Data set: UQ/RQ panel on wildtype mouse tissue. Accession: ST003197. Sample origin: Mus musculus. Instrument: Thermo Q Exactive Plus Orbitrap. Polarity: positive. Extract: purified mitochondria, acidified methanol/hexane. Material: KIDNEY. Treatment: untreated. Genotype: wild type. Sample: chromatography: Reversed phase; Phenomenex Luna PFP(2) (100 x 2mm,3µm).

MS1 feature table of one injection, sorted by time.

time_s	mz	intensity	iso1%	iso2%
31	859.534	7.1e4	-	-
31	731.615	6.1e4	-	-
31	761.236	4.5e4	-	-
32	856.538	1.0e5	-	-
32	881.599	6.9e4	-	-
32	737.582	5.3e4	-	-
32	839.548	5.1e4	-	-
32	878.561	4.0e4	-	-
32	925.517	5.4e4	-	-
32	892.513	4.4e4	63	-
32	755.547	4.0e4	-	-
32	636.544	3.4e4	-	-
32	842.599	3.8e4	-	-
32	902.570	8.8e4	-	-
32	866.466	3.7e4	64	-
32	834.244	3.3e4	-	-
32	907.611	1.1e5	-	-
33	890.598	6.1e4	-	-
33	833.242	4.1e4	-	-
34	789.540	5.7e4	-	-
35	931.522	5.4e4	-	-
35	882.494	4.8e4	-	-
35	886.555	6.3e4	-	-
35	850.487	5.0e4	-	-
35	832.244	5.1e4	-	-
35	881.582	4.7e4	-	-
36	788.540	1.2e5	-	-
36	949.517	4.4e4	-	-
36	902.586	7.5e4	-	-
36	867.456	4.1e4	-	-
36	957.525	7.3e4	59	31
36	935.550	4.3e4	-	-
36	941.485	1.2e5	65	44
36	874.480	5.6e4	-	-
36	877.556	5.5e4	-	-
36	927.518	4.5e4	-	-
36	764.511	7.5e4	-	-
36	866.454	6.5e4	-	-
36	768.320	6.3e4	-	-
36	890.455	4.8e4	-	-
